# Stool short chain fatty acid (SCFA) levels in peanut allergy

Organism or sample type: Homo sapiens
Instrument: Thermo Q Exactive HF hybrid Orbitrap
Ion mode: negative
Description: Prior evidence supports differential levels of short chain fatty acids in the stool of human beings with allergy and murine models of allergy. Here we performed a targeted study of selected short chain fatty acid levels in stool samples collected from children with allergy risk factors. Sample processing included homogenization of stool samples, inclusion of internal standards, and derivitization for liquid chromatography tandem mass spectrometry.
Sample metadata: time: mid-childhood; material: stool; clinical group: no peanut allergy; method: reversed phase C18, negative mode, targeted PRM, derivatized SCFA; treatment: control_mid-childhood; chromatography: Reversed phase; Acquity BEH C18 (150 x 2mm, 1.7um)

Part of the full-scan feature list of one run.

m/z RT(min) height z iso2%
207.8771 6.40 5.3e3 - -
196.8846 6.40 5.6e3 - -
384.8941 6.40 5.0e3 - -
174.9138 6.41 1.5e4 - -
235.8611 6.41 9.5e3 - -
306.9378 6.41 5.8e3 - -
345.8645 6.41 5.7e3 - -
160.9142 6.42 6.5e3 - -
159.9644 6.42 5.9e3 - -
186.9387 6.42 5.7e3 - -
226.9001 6.42 5.7e3 - -
242.8749 6.42 6.9e3 - -
341.9059 6.42 5.5e3 - -
153.9324 6.43 5.6e3 - -
187.0606 6.43 6.8e3 - -
236.1039 6.44 5.6e3 - -
189.0763 6.44 5.1e3 - -
231.0873 6.44 5.1e3 - -
171.8312 6.44 8.3e3 - -
389.8920 6.44 6.2e3 - -
295.9055 6.44 5.4e3 - -
362.1474 6.45 8.8e3 - -
387.8761 6.45 6.1e3 - -
172.8672 6.45 5.3e3 - -
398.8869 6.45 5.1e3 - -
257.1032 6.45 2.1e4 - -
324.9428 6.45 9.4e3 - -
160.9143 6.45 9.0e3 - -
352.8729 6.45 5.9e3 - -
286.0838 6.45 5.0e3 - -
291.8653 6.46 5.8e3 - -
314.8741 6.46 5.7e3 - -
165.9299 6.46 5.2e3 - -
236.9122 6.46 5.2e3 - -
171.0193 6.47 5.5e3 - -
226.9002 6.47 5.3e3 - -
285.0804 6.47 2.7e4 - -
171.8312 6.48 6.3e3 - -
186.1130 6.49 5.9e3 - -
325.1157 6.49 9.5e3 - -
168.9481 6.49 7.6e3 - -
307.0624 6.49 5.2e3 - -
264.0627 6.50 2.8e4 - -
361.0924 6.50 7.2e3 - -
239.1288 6.50 5.9e3 - -
388.1115 6.50 5.7e3 - -
327.0585 6.50 5.7e3 - -
385.9393 6.51 6.2e3 - -
219.9498 6.51 5.3e3 - -
171.8311 6.51 6.9e3 - -
343.1223 6.51 5.4e3 - -
384.8941 6.51 5.4e3 - -
237.9244 6.51 5.1e3 - -
180.9303 6.52 7.8e3 - -
303.1098 6.52 5.7e3 - -
307.8906 6.53 1.2e4 - -
323.1000 6.53 6.7e3 - -
180.9119 6.53 6.0e3 - -
191.9309 6.53 5.3e3 - -
283.9471 6.53 5.3e3 - -
174.9139 6.53 1.4e4 - -
252.0990 6.53 9.1e3 - -
171.8313 6.53 7.8e3 - -
340.0900 6.53 7.1e3 - -
390.9019 6.53 6.1e3 - -
196.8942 6.53 6.1e3 - -
367.9068 6.53 5.8e3 - -
172.8295 6.53 5.7e3 - -
277.0943 6.53 5.3e3 - -
207.8771 6.53 5.1e3 - -
360.8581 6.53 5.1e3 - -
244.8975 6.53 5.1e3 - -
438.8743 6.54 6.6e3 - -
168.9195 6.54 6.4e3 - -
350.8587 6.54 5.4e3 - -
161.8932 6.54 6.2e3 - -
355.8556 6.54 5.6e3 - -
160.9144 6.55 9.3e3 - -
411.8552 6.55 5.6e3 - -
301.9346 6.55 5.5e3 - -
463.8964 6.55 6.3e3 - -
291.8653 6.55 5.4e3 - -
256.8951 6.56 6.1e3 - -
288.9147 6.56 5.7e3 - -
165.9299 6.56 5.4e3 - -
206.0567 6.56 2.6e4 - -
185.9155 6.56 6.6e3 - -
345.8644 6.56 5.7e3 - -
291.1101 6.56 5.4e3 - -
298.1046 6.56 5.1e3 - -
197.0812 6.56 5.6e3 - -
191.9308 6.56 5.6e3 - -
314.9242 6.56 5.4e3 - -
168.8355 6.57 6.4e3 - -
273.9236 6.57 6.3e3 - -
266.0785 6.57 5.9e3 - -
192.0661 6.57 6.7e3 - -
266.9102 6.57 6.5e3 - -
358.8613 6.57 5.6e3 - -
336.0412 6.58 7.4e3 - -
180.9293 6.59 8.4e3 - -
273.1346 6.59 5.1e3 - -
167.8359 6.60 2.2e4 - -
171.0193 6.60 6.5e3 - -
164.8948 6.60 5.6e3 - -
430.9287 6.60 5.6e3 - -
345.9021 6.60 5.5e3 - -
231.8711 6.60 5.1e3 - -
169.8329 6.60 2.0e4 - -
174.9140 6.61 1.4e4 - -
235.8612 6.61 9.9e3 - -
193.9262 6.61 5.6e3 - -
170.8325 6.62 1.1e4 - -
238.0832 6.62 7.6e3 - -
238.8899 6.62 5.0e3 - -
362.1475 6.63 1.0e4 - -
171.8312 6.63 7.5e3 - -
158.8922 6.63 5.3e3 - -
199.0020 6.63 5.1e3 - -
384.8848 6.63 9.2e3 - -
168.9480 6.63 7.1e3 - -
387.8762 6.63 6.3e3 - -
369.9060 6.64 8.4e3 - -
219.8623 6.64 7.0e3 - -
164.8948 6.64 5.1e3 - -
199.0971 6.64 1.5e4 - -
242.8748 6.64 6.0e3 - -
191.9310 6.64 5.5e3 - -
189.9206 6.64 5.2e3 - -
373.9055 6.64 5.0e3 - -
160.9145 6.65 8.9e3 - -
280.0941 6.65 8.7e3 - -
168.9479 6.65 6.0e3 - -
201.1128 6.66 5.9e3 - -
181.9313 6.66 5.3e3 - -
211.0460 6.66 8.0e3 - -
281.0102 6.66 5.3e3 - -
345.8645 6.66 5.2e3 - -
299.1150 6.67 2.3e4 - -
309.9636 6.67 9.3e3 - -
292.9868 6.67 9.5e3 - -
207.0507 6.67 5.5e3 - -
273.1346 6.68 5.1e3 - -
171.8314 6.68 8.5e3 - -
191.9301 6.68 6.0e3 - -
236.9363 6.68 5.6e3 - -
153.9324 6.68 5.4e3 - -
222.8990 6.68 5.1e3 - -
179.9805 6.69 7.8e3 - -
168.9481 6.69 7.6e3 - -
283.9471 6.69 5.9e3 - -
180.9296 6.69 8.4e3 - -
259.9095 6.69 5.9e3 - -
164.8947 6.69 5.2e3 - -
388.8743 6.69 5.2e3 - -
159.8859 6.69 5.2e3 - -
402.1171 6.70 1.4e4 - -
360.2397 6.70 8.5e3 - -
421.2005 6.70 6.3e3 - -
226.9003 6.70 5.1e3 - -
385.2237 6.70 1.8e4 - -
207.8772 6.71 5.2e3 - -
236.1039 6.71 5.1e3 - -
174.9141 6.71 1.4e4 - -
448.2194 6.71 1.4e4 - -
234.0520 6.71 1.4e4 - -
235.8615 6.71 9.0e3 - -
362.9029 6.71 6.3e3 - -
473.1543 6.73 7.2e3 - -
160.9145 6.73 8.5e3 - -
298.1565 6.73 6.9e3 - -
242.8748 6.73 5.9e3 - -
295.9055 6.73 5.5e3 - -
372.0583 6.74 8.0e3 - -
156.0657 6.74 7.2e3 - -
254.9057 6.74 6.8e3 - -
184.8891 6.74 6.4e3 - -
204.9563 6.74 6.0e3 - -
250.0834 6.74 8.8e3 - -
413.0169 6.74 8.1e3 - -
366.0711 6.74 6.3e3 - -
403.9669 6.74 6.0e3 - -
220.0725 6.74 1.4e4 - -
238.0468 6.74 1.0e4 - -
241.0692 6.74 7.2e3 - -
450.0750 6.74 7.0e3 - -
216.9283 6.74 6.0e3 - -
401.9695 6.74 5.4e3 - -
468.8973 6.75 6.3e3 - -
314.8741 6.75 5.7e3 - -
171.8313 6.77 7.9e3 - -
179.0343 6.77 6.6e3 - -
266.9946 6.77 5.3e3 - -
324.8590 6.77 5.0e3 - -
163.8966 6.77 1.5e4 - -
180.9291 6.77 8.6e3 - -
216.8984 6.77 6.1e3 - -
202.9605 6.77 5.4e3 - -
231.0873 6.77 1.3e4 - -
249.0320 6.77 5.5e3 - -
165.8936 6.78 7.4e3 - -
238.8898 6.78 6.1e3 - -
189.8701 6.78 5.9e3 - -
174.0846 6.78 5.6e3 - -
292.1306 6.79 1.7e4 - -
263.8895 6.79 6.4e3 - -
345.1246 6.79 1.7e4 - -
256.8951 6.79 6.3e3 - -
162.9117 6.79 6.2e3 - -
207.8774 6.79 5.2e3 - -
433.8371 6.79 5.1e3 - -
235.8612 6.80 9.5e3 - -
171.8313 6.80 9.1e3 - -
318.1055 6.80 9.0e3 - -
319.1049 6.80 8.7e3 - -
186.9387 6.80 6.0e3 - -
358.8613 6.80 5.8e3 - -
301.9345 6.80 5.4e3 - -
297.0957 6.80 5.3e3 - -
350.1165 6.80 5.1e3 - -
327.1275 6.80 1.0e4 - -
168.9481 6.80 8.1e3 - -
387.8761 6.80 5.6e3 - -
296.9483 6.80 5.1e3 - -
160.9145 6.80 7.6e3 - -
318.8751 6.81 6.6e3 - -
273.9236 6.81 5.6e3 - -
360.1398 6.82 9.2e3 - -
225.1130 6.82 5.2e3 - -
236.0867 6.83 1.8e4 - -
282.0925 6.83 9.9e3 - -
168.9481 6.83 6.7e3 - -
243.0874 6.83 5.3e3 - -
244.8975 6.84 7.3e3 - -
185.9155 6.84 6.9e3 - -
309.8566 6.84 6.1e3 - -
160.9144 6.84 7.1e3 - -
330.1465 6.84 5.0e3 - -
165.0297 6.84 1.3e4 - -
252.0626 6.84 6.5e3 - -
171.8313 6.84 6.2e3 - -
259.9095 6.84 5.6e3 - -
181.9313 6.84 5.3e3 - -
171.1019 6.85 1.2e4 - -
384.8846 6.85 5.7e3 - -
197.0812 6.85 6.5e3 - -
173.1176 6.85 5.8e3 - -
212.0197 6.86 1.6e4 - -
362.9028 6.86 5.5e3 - -
242.8749 6.86 7.1e3 - -
193.0501 6.86 5.8e3 - -
168.9194 6.86 5.8e3 - -
417.9254 6.87 7.6e3 - -
462.8795 6.87 6.2e3 - -
189.9205 6.87 5.1e3 - -
278.0782 6.87 1.6e4 - -
171.0192 6.87 5.7e3 - -
207.9838 6.87 5.3e3 - -
364.8781 6.88 6.0e3 - -
176.9514 6.88 1.7e4 - -
286.9083 6.88 1.2e4 - -
176.8166 6.89 2.3e4 - -
343.8673 6.89 2.2e4 - -
213.9318 6.89 2.1e4 - -
234.7612 6.89 2.0e4 - -
212.2803 6.89 1.9e4 - -
277.0670 6.89 1.3e4 - -
352.1313 6.89 9.6e3 - -
415.9856 6.89 2.1e4 - -
230.7659 6.89 1.8e4 - -
349.9950 6.89 1.4e4 - -
321.9039 6.89 1.1e4 - -
317.9514 6.90 2.1e4 - -
345.1830 6.90 2.1e4 - -
174.9963 6.90 1.6e4 - -
155.8733 6.90 1.4e4 - -
181.0156 6.90 1.3e4 - -
289.1203 6.91 2.8e4 - -
317.0249 6.91 2.7e4 - -
329.1517 6.91 2.4e4 - -
232.7637 6.91 2.3e4 - -
305.0007 6.91 2.2e4 - -
494.0019 6.91 2.2e4 - -
440.8894 6.91 2.1e4 - -
251.1487 6.91 1.6e4 - -
295.0283 6.91 1.4e4 - -
396.8914 6.91 1.4e4 - -
156.9149 6.91 1.3e4 - -
153.0519 6.91 2.8e4 - -
252.0749 6.91 2.7e4 - -
359.0299 6.91 2.6e4 - -
322.9140 6.91 2.4e4 - -
293.0305 6.91 2.2e4 - -
331.0402 6.91 2.2e4 - -
313.0292 6.91 2.2e4 - -
301.1204 6.92 2.5e4 - -
321.0315 6.92 2.4e4 - -
218.9820 6.92 2.1e4 - -
388.0114 6.92 2.0e4 - -
277.0968 6.92 1.9e4 - -
213.5318 6.92 1.8e4 - -
331.1672 6.92 1.6e4 - -
322.0219 6.92 1.6e4 - -
178.0252 6.92 1.4e4 - -
384.8847 6.92 1.3e4 - -
356.0315 6.93 2.2e4 - -
349.0791 6.93 1.9e4 - -
424.0192 6.93 1.7e4 - -
447.1550 6.93 1.5e4 - -
304.1442 6.93 1.3e4 - -
233.9465 6.93 2.0e4 - -
395.9088 6.93 1.8e4 - -
211.0973 6.93 1.8e4 - -
251.0063 6.93 1.6e4 - -
245.1604 6.93 1.5e4 - -
243.1237 6.94 2.5e4 - -
165.0185 6.94 1.4e4 - -
211.0915 6.94 2.8e4 - -
443.8656 6.94 2.0e4 - -
151.0391 6.94 1.3e4 - -
460.1585 6.95 2.2e4 - -
230.7659 6.95 1.8e4 - -
188.1004 6.95 1.7e4 - -
196.9465 6.96 2.4e4 - -
255.9219 6.96 1.8e4 - -
174.9139 6.96 1.7e4 - -
298.1046 6.96 1.6e4 - -
155.8732 6.96 1.6e4 - -
220.9126 6.96 1.6e4 - -
152.0456 6.96 1.5e4 - -
181.9370 6.96 1.4e4 - -
182.8994 6.96 1.4e4 - -
307.9693 6.96 1.4e4 - -
306.0404 6.96 1.3e4 - -
309.0417 6.96 1.3e4 - -
273.9185 6.96 1.3e4 - -
160.9145 6.96 1.2e4 - -
190.8878 6.96 1.1e4 - -
244.9853 6.96 2.7e4 - -
327.9741 6.96 1.5e4 - -
277.8768 6.96 1.5e4 - -
245.0466 6.96 1.5e4 - -
244.9478 6.96 1.4e4 - -
159.9810 6.96 1.1e4 - -
153.9324 6.96 7.2e3 - -
306.0499 6.97 2.6e4 - -
231.0873 6.97 1.6e4 - -
338.1361 6.97 1.3e4 - -
391.8884 6.97 9.3e3 - -
154.9953 6.97 1.6e4 - -
165.0661 6.97 1.6e4 - -
218.3208 6.97 1.5e4 - -
453.1300 6.97 8.5e3 - -
417.1534 6.98 1.6e4 - -
427.8586 6.98 1.4e4 - -
180.9229 6.98 1.2e4 - -
317.0620 6.98 1.1e4 - -
180.8123 6.98 1.0e4 - -
334.9349 6.98 9.2e3 - -
430.9287 6.98 6.9e3 - -
305.9715 6.98 1.8e4 - -
297.9009 6.98 1.6e4 - -
239.1228 6.98 1.1e4 - -
188.1004 6.98 8.1e3 - -
316.8971 6.98 7.9e3 - -
330.1465 6.98 7.5e3 - -
231.1236 6.98 7.3e3 - -
295.0800 6.99 2.4e4 - -
308.9589 6.99 1.7e4 - -
174.9139 6.99 1.5e4 - -
199.9208 6.99 1.1e4 - -
275.9062 6.99 1.1e4 - -
399.9201 6.99 1.0e4 - -
235.8625 6.99 9.6e3 - -
160.8412 6.99 9.1e3 - -
356.9244 6.99 9.0e3 - -
314.8742 6.99 8.7e3 - -
438.8743 6.99 8.6e3 - -
163.9406 6.99 8.5e3 - -
203.2182 6.99 7.5e3 - -
284.9248 6.99 7.5e3 - -
168.9194 6.99 7.5e3 - -
290.9034 6.99 7.4e3 - -
396.8821 6.99 6.1e3 - -
201.0764 6.99 6.0e3 - -
244.8975 6.99 5.7e3 - -
154.9455 6.99 5.6e3 - -
181.9168 6.99 1.5e4 - -
288.9535 6.99 8.9e3 - -
169.0499 6.99 6.9e3 - -
296.9474 6.99 6.8e3 - -
339.2001 6.99 6.3e3 - -
170.8701 6.99 5.7e3 - -
241.1082 6.99 5.6e3 - -
192.0773 6.99 5.4e3 - -
203.2156 6.99 5.0e3 - -
240.9108 7.00 1.3e4 - -
269.1034 7.00 1.1e4 - -
328.8948 7.00 1.1e4 - -
212.0197 7.00 1.0e4 - -
